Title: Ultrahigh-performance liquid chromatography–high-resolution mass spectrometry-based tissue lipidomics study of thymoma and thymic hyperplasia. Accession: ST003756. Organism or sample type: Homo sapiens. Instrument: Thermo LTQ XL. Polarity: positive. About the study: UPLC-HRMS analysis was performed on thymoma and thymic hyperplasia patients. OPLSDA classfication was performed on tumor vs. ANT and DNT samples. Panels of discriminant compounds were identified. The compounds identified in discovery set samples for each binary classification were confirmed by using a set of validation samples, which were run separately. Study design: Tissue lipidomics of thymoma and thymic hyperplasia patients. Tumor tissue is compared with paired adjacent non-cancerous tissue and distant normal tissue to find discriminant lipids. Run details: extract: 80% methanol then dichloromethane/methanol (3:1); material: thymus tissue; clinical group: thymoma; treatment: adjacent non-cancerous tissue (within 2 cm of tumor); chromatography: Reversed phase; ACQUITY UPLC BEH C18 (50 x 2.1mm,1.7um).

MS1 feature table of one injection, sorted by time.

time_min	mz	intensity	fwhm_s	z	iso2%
15.84	819.725	1.0e4	14	-	-
15.84	871.758	9.5e3	13	-	-
15.84	838.639	4.9e3	10	-	-
15.84	866.722	4.1e3	18	-	-
15.84	384.389	3.9e3	19	-	-
15.84	392.293	3.9e3	9	-	-
15.84	792.690	3.2e3	10	-	-
15.86	891.783	2.8e4	40	-	-
15.86	919.814	2.6e4	29	1	-
15.86	896.737	7.2e3	12	-	-
15.86	911.709	6.0e3	23	1	-
15.86	471.451	5.4e3	11	-	-
15.86	111.055	3.6e3	43	-	-
15.88	384.356	3.3e4	8	1	-
15.88	384.337	3.0e4	19	-	-
15.88	864.764	2.0e4	28	1	-
15.88	429.416	1.9e4	4	-	-
15.88	429.396	1.5e4	8	1	-
15.88	161.071	5.3e3	20	-	-
15.88	113.071	4.0e3	23	-	-
15.88	296.186	3.4e3	25	-	-
15.88	237.097	3.2e3	9	-	-
15.89	842.723	4.4e4	11	1	-
15.89	945.830	9.2e3	40	-	-
15.89	429.523	5.6e3	14	-	-
15.89	847.677	4.7e3	10	1	-
15.89	194.060	4.6e3	78	-	-
15.91	918.753	7.6e3	19	-	-
15.91	873.692	6.6e3	14	1	-
15.91	753.679	5.3e3	22	-	-
15.91	471.414	4.8e3	119	-	-
15.91	863.653	4.1e3	14	1	-
15.93	889.667	8.6e3	12	1	-
15.93	200.023	7.0e3	12	-	-
15.93	885.671	6.0e3	13	-	-
15.93	886.676	5.5e3	13	-	-
15.93	318.943	4.2e3	56	-	-
15.93	384.314	3.7e3	29	-	-
15.93	886.747	3.4e3	12	1	-
15.93	726.660	3.3e3	28	-	-
15.94	899.709	2.7e4	11	1	-
15.94	915.683	2.3e4	11	1	-
15.94	909.751	1.9e4	15	1	-
15.94	152.071	6.8e3	48	-	-
15.94	898.787	3.5e3	6	-	-
15.96	994.328	1.9e4	13	-	-
15.96	752.675	1.3e4	18	-	-
15.96	944.769	1.3e4	7	1	-
15.96	384.370	9.6e3	26	-	-
15.96	224.957	5.1e3	43	-	-
15.96	973.804	4.6e3	8	-	-
15.96	429.433	3.9e3	19	-	-
15.96	124.039	3.8e3	65	-	-
15.96	404.313	3.8e3	10	-	-
15.96	966.424	3.6e3	19	-	-
15.96	450.319	3.2e3	26	-	-
15.97	920.813	6.6e3	5	-	-
15.97	128.070	4.2e3	25	-	-
15.97	1131.321	4.2e3	8	-	-
15.97	912.764	3.6e3	12	-	-
15.97	272.223	3.2e3	44	-	-
15.99	908.748	2.9e4	17	-	-
15.99	995.330	1.9e4	14	1	41
15.99	121.120	1.3e4	24	-	-
15.99	429.420	9.3e3	11	-	-
15.99	740.684	7.1e3	6	-	-
15.99	384.375	6.5e3	13	-	-
15.99	200.025	6.0e3	7	-	-
15.99	807.726	4.1e3	17	-	-
15.99	901.645	3.6e3	10	1	-
15.99	102.132	3.5e3	13	-	-
15.99	898.774	3.5e3	11	-	-
16.01	802.765	1.2e4	6	1	-
16.01	847.821	6.4e3	5	-	-
16.01	972.800	5.3e3	10	-	-
16.01	831.725	3.6e3	6	-	-
16.01	151.096	3.6e3	35	-	-
16.02	778.691	1.3e4	22	1	-
16.02	895.814	5.0e3	27	-	-
16.02	790.670	4.4e3	7	-	-
16.02	384.298	4.2e3	16	-	-
16.04	485.467	2.2e4	61	-	-
16.04	804.705	8.2e3	18	1	-
16.04	457.399	7.5e3	120	-	-
16.04	856.744	5.8e3	9	-	-
16.04	393.290	4.6e3	123	-	-
16.06	198.147	1.2e4	6	-	-
16.06	200.020	7.7e3	30	-	-
16.06	771.646	5.7e3	9	-	-
16.06	1128.316	5.5e3	12	1	82
16.06	429.525	5.3e3	12	-	-
16.06	830.722	5.0e3	22	-	-
16.06	157.134	4.4e3	39	-	-
16.06	897.750	3.9e3	5	-	-
16.06	453.387	3.7e3	31	-	-
16.06	284.331	3.7e3	59	-	-
16.06	239.148	3.6e3	13	-	-
16.06	190.099	3.3e3	7	-	-
16.06	618.513	3.3e3	19	-	-
16.07	385.340	6.6e3	25	-	-
16.07	141.113	6.3e3	31	-	-
16.07	455.420	3.8e3	47	-	-
16.09	925.723	7.6e3	17	1	-
16.09	741.690	4.8e3	8	-	-
16.09	429.434	3.9e3	8	-	-
16.09	139.050	3.4e3	61	-	-
16.11	740.675	2.3e4	16	1	-
16.11	941.697	7.2e3	10	1	-
16.11	429.373	5.5e3	45	-	-
16.11	384.384	5.2e3	13	-	-
16.11	856.737	4.9e3	17	-	-
16.11	158.964	3.5e3	50	-	-
16.11	389.396	3.2e3	18	-	-
16.12	839.651	1.6e4	6	1	-
16.12	797.661	1.1e4	8	1	-
16.12	882.749	5.3e3	10	-	-
16.12	822.745	5.0e3	6	-	-
16.14	823.678	1.9e4	8	1	-
16.14	920.827	1.5e4	30	-	-
16.14	200.022	9.4e3	7	-	-
16.14	813.636	8.4e3	9	1	-
16.14	250.972	4.6e3	37	-	-
16.14	124.039	4.3e3	24	-	-
16.14	384.389	4.0e3	28	-	-
16.14	256.176	3.4e3	5	-	-
16.14	1181.000	3.1e3	4	-	-
16.16	849.694	4.0e4	8	1	-
16.16	865.667	3.0e4	9	1	17
16.16	339.333	5.4e3	15	-	-
16.16	307.055	3.7e3	84	-	-
16.16	488.394	3.3e3	7	-	-
16.17	946.842	8.9e3	38	-	-
16.17	429.507	5.9e3	6	-	-
16.17	867.783	4.5e3	19	-	-
16.17	429.385	3.9e3	8	-	-
16.19	896.705	7.5e3	9	-	-
16.19	338.324	7.0e3	20	-	-
16.19	338.336	5.4e3	5	-	-
16.19	915.782	3.8e3	10	-	-
16.20	938.791	8.2e3	7	-	-
16.20	355.369	4.1e3	7	-	-
16.20	384.935	3.6e3	13	-	-
16.20	312.017	3.2e3	18	-	-
16.22	891.684	4.6e4	14	1	-
16.22	102.758	4.4e4	9	-	-
16.22	102.869	2.1e4	6	-	-
16.22	224.196	7.4e3	9	-	-
16.22	920.710	5.6e3	11	-	-
16.22	200.014	5.0e3	5	-	-
16.22	209.154	4.5e3	19	-	-
16.22	428.391	4.0e3	13	-	-
16.22	217.692	3.7e3	9	-	-
16.22	790.561	3.4e3	23	-	-
16.24	892.796	3.2e4	44	-	-
16.24	938.815	7.5e3	17	1	-
16.24	947.844	6.1e3	29	-	-
16.24	1067.839	4.9e3	10	1	-
16.24	224.447	3.8e3	10	-	-
16.24	284.332	3.7e3	14	-	-
16.24	480.415	3.6e3	24	-	-
16.24	198.070	3.6e3	12	-	-
16.24	980.865	3.6e3	4	-	-
16.24	883.757	3.1e3	9	-	-
16.25	1068.346	1.7e4	9	1	76
16.25	800.070	6.2e3	53	-	-
16.25	924.761	4.8e3	10	-	-
16.25	286.238	4.0e3	9	-	-
16.25	941.798	3.6e3	14	-	-
16.25	682.486	3.5e3	58	-	-
16.25	912.775	3.3e3	11	-	-
16.25	764.573	3.3e3	69	-	-
16.25	953.831	3.3e3	5	-	-
16.27	384.336	2.6e4	23	-	-
16.27	198.149	1.6e4	12	-	-
16.27	429.392	1.0e4	15	-	-
16.27	429.392	1.0e4	25	-	-
16.27	921.844	6.2e3	12	-	-
16.27	967.715	5.3e3	6	-	-
16.27	384.313	4.9e3	6	-	-
16.27	844.779	4.6e3	11	-	-
16.27	972.801	4.3e3	9	-	-
16.27	879.743	4.1e3	11	-	-
16.27	198.067	3.6e3	17	-	-
16.27	952.743	3.4e3	6	-	-
16.27	180.081	3.1e3	8	-	-
16.27	318.944	3.1e3	14	-	-
16.28	846.751	4.2e4	4	-	-
16.28	780.707	4.2e4	19	-	-
16.28	804.780	1.6e4	7	1	-
16.28	754.690	1.5e4	14	1	-
16.28	384.325	9.8e3	36	-	-
16.28	974.816	9.7e3	16	1	-
16.28	778.765	9.7e3	5	-	-
16.28	117.102	4.8e3	32	-	-
16.28	133.105	4.6e3	26	-	-
16.28	618.500	4.2e3	5	-	-
16.28	870.688	3.8e3	8	-	-
16.28	1046.798	3.7e3	9	-	-
16.28	213.004	3.6e3	7	-	-
16.28	352.321	3.5e3	6	-	-
16.28	706.708	3.2e3	10	-	-
16.30	832.739	2.9e4	20	-	-
16.30	429.367	7.2e3	19	-	-
16.30	939.795	5.2e3	13	-	-
16.32	849.836	4.7e3	5	-	-
16.32	197.027	3.9e3	56	-	-
16.33	913.803	7.3e3	10	-	-
16.35	781.710	2.3e4	19	-	-
16.35	976.833	1.6e4	7	1	-
16.35	205.086	9.9e3	12	-	-
16.35	863.709	4.3e3	10	-	-
16.35	785.665	3.5e3	6	-	-
16.35	151.062	3.4e3	14	-	-
16.36	884.770	4.7e4	9	1	-
16.36	833.742	1.4e4	21	-	-
16.36	969.730	6.3e3	7	-	-
16.36	966.387	4.9e3	7	-	-
16.36	119.089	4.2e3	9	-	-
16.36	888.786	3.8e3	7	-	-
16.36	128.070	3.4e3	9	-	-
16.36	117.146	3.3e3	8	-	-
16.36	708.721	3.2e3	5	-	-
16.36	445.401	3.1e3	12	-	-
16.38	102.645	1.5e4	4	-	-
16.38	943.715	1.4e4	8	1	54
16.38	102.130	8.7e3	6	-	-
16.38	121.126	8.1e3	20	-	-
16.38	835.757	6.9e3	11	-	-
16.38	413.381	4.7e3	9	-	-
16.38	913.820	4.4e3	7	-	-
16.38	618.489	3.5e3	7	-	-
16.40	102.534	3.2e4	6	-	-
16.40	927.740	2.0e4	7	1	19
16.40	200.022	8.0e3	5	-	-
16.40	429.374	6.8e3	33	-	-
16.40	444.423	5.9e3	53	-	-
16.40	486.470	5.9e3	7	-	-
16.40	953.755	4.7e3	8	1	-
16.40	194.060	4.7e3	5	-	-
16.40	911.791	3.8e3	12	-	-
16.40	299.306	3.2e3	26	-	-
16.41	429.421	9.0e3	7	-	-
16.41	121.120	9.0e3	20	-	-
16.41	799.678	8.0e3	7	-	-
16.41	331.340	5.9e3	25	-	-
16.41	384.307	3.8e3	8	-	-
16.41	773.662	3.3e3	8	-	-
16.43	1145.370	6.6e3	9	-	-
16.43	265.144	4.3e3	75	-	-
16.43	810.757	3.8e3	11	-	-
16.44	867.685	4.2e4	7	1	17
16.44	384.356	3.2e4	28	-	-
16.44	825.695	2.4e4	7	1	-
16.44	198.153	1.7e4	7	-	-
16.44	841.669	1.3e4	11	1	-
16.44	808.723	4.2e3	10	-	-
16.46	429.505	7.6e3	11	-	-
16.48	768.707	4.4e4	16	1	16
16.48	338.334	1.4e4	14	-	-
16.48	898.907	1.3e4	10	-	-
16.48	873.570	7.6e3	7	-	-
16.48	338.322	6.9e3	9	-	-
16.49	384.336	2.5e4	18	-	-
16.49	929.823	2.1e4	12	-	-
16.49	940.830	1.3e4	15	-	-
16.49	1142.365	1.0e4	11	1	77
16.49	982.879	8.6e3	12	1	-
16.49	873.013	8.5e3	4	-	-
16.49	899.032	8.2e3	6	-	-
16.49	380.316	8.2e3	13	-	-
16.49	211.692	8.0e3	10	-	-
16.49	339.336	7.8e3	15	-	-
16.49	877.807	6.4e3	6	-	-
16.49	283.839	5.7e3	6	-	-
16.51	100.202	4.6e4	11	-	-
16.51	198.150	3.5e4	11	-	-
16.51	218.196	2.8e4	8	2	-
16.51	224.700	2.2e4	7	2	-
16.51	103.093	2.0e4	10	-	-
16.51	899.722	2.0e4	8	1	-
16.51	218.447	1.5e4	7	-	-
16.51	914.790	1.4e4	12	-	-
16.51	872.976	1.3e4	8	-	-
16.51	224.950	1.3e4	7	-	-
16.51	618.466	9.3e3	8	-	-
16.51	873.054	8.8e3	5	-	-
16.51	856.749	8.5e3	14	-	-
16.51	221.412	8.3e3	6	-	-
16.51	385.360	8.1e3	16	-	-
16.51	387.356	7.2e3	20	-	-
16.51	792.593	6.7e3	8	-	-
16.51	198.068	6.6e3	12	-	-
16.51	797.742	5.2e3	12	-	-
16.51	301.126	4.9e3	20	-	-
16.51	221.540	4.7e3	4	-	-
16.52	876.782	4.4e4	4	1	-
16.52	873.692	2.6e4	6	1	-
16.52	846.732	2.6e4	10	-	-
16.52	200.016	2.1e4	6	-	-
16.52	899.701	2.0e4	8	-	-
16.52	916.796	1.5e4	12	1	-
16.52	942.811	1.3e4	15	1	-
16.52	200.013	1.2e4	6	-	-
16.52	1044.841	1.2e4	7	-	-
16.52	880.733	1.0e4	6	-	-
16.52	921.829	1.0e4	11	-	-
16.52	940.806	9.9e3	15	-	-
16.52	1069.852	7.0e3	9	-	-
16.52	954.815	5.2e3	10	-	-
16.52	283.548	5.1e3	14	-	-
16.54	899.837	4.3e4	9	1	78
16.54	872.704	3.8e4	7	1	27
16.54	898.708	2.7e4	5	1	-
16.54	873.705	2.1e4	9	1	-
16.54	881.755	1.4e4	8	1	-
16.54	846.708	9.7e3	14	-	-
16.54	899.689	8.1e3	9	-	-
16.54	1144.383	8.1e3	8	-	-
16.54	360.362	8.0e3	13	-	-
16.54	910.783	7.7e3	19	-	-
16.54	339.331	7.6e3	6	-	-
16.54	198.230	7.3e3	13	-	-
16.54	295.004	6.5e3	11	-	-
16.54	315.544	6.1e3	14	-	-
16.54	601.486	5.2e3	9	-	-
16.54	139.058	4.9e3	28	-	-
16.54	190.885	4.8e3	9	-	-
16.54	172.153	4.4e3	21	-	-
16.55	338.330	1.9e4	8	-	-
16.55	200.021	1.9e4	8	-	-
16.55	899.879	1.3e4	7	1	-
16.55	898.597	8.3e3	4	-	-
16.55	175.164	7.7e3	18	-	-
16.55	110.060	6.7e3	11	-	-
16.55	180.102	5.9e3	13	-	-
16.55	720.555	5.6e3	18	-	-
16.55	453.388	4.5e3	9	-	-
16.57	873.730	2.9e4	5	1	-
16.57	894.813	9.9e3	10	-	-
16.57	915.795	8.8e3	11	-	-
16.57	1043.837	8.3e3	15	-	-
16.57	943.842	5.8e3	6	-	-
16.58	783.726	2.8e4	15	1	-
16.58	1070.856	6.9e3	7	-	-
16.58	946.841	6.5e3	12	-	-
16.58	283.283	4.7e3	12	-	-
16.58	393.291	3.8e3	9	-	-
16.60	385.340	1.0e4	29	-	-
16.60	432.238	6.6e3	22	-	-
16.61	384.331	1.4e4	16	-	-
16.61	384.369	1.1e4	31	-	-
16.61	324.217	9.1e3	14	-	-
16.61	847.732	6.2e3	7	-	-
16.61	250.972	6.1e3	6	-	-
16.61	471.451	4.0e3	8	-	-
16.61	445.400	3.3e3	6	-	-
16.63	929.755	1.6e4	13	1	-
16.63	941.831	8.0e3	17	-	-
16.63	119.089	6.1e3	8	-	-
16.63	955.773	5.9e3	6	-	-
16.63	133.105	5.0e3	10	-	-
16.64	265.144	5.7e3	7	-	-
16.64	123.091	5.6e3	7	-	-
16.64	117.102	4.8e3	10	-	-
16.66	102.757	4.8e4	11	-	-
16.66	102.869	2.4e4	6	-	-
16.66	912.799	2.1e4	15	1	-
16.66	978.847	1.4e4	9	1	-
16.66	790.673	7.2e3	17	-	-
16.66	176.107	6.1e3	7	-	-
16.66	368.425	5.6e3	13	-	-
16.66	384.313	5.4e3	6	-	-
16.66	428.389	5.2e3	7	-	-
16.66	907.714	5.0e3	5	-	-
16.66	891.743	4.4e3	6	-	-
16.66	197.027	3.4e3	4	-	-
16.67	429.415	1.4e4	19	-	-
16.67	130.086	6.9e3	11	-	-
16.67	825.776	6.8e3	4	-	-
16.67	486.471	4.5e3	9	-	-
16.67	228.990	4.0e3	11	-	-
16.67	839.711	3.9e3	7	-	-
16.67	105.648	3.8e3	6	-	-
16.69	898.748	2.3e4	6	-	-
16.69	945.730	1.3e4	9	1	-
16.69	924.776	6.5e3	7	-	-
16.69	865.726	6.2e3	6	-	-
16.69	152.071	6.0e3	9	-	-
16.69	458.439	5.4e3	11	-	-
16.69	709.514	5.3e3	14	-	-
16.70	116.107	5.8e3	6	-	-
16.70	166.086	4.1e3	8	-	-
16.72	198.145	2.5e4	9	-	-
16.72	114.091	7.7e3	6	-	-
16.75	944.826	1.6e4	13	-	-
16.75	473.394	8.1e3	9	-	-
16.76	928.855	3.1e4	6	-	-
16.76	849.803	3.0e4	6	-	-
16.76	875.910	2.7e4	6	-	-
16.76	901.932	1.9e4	7	-	-
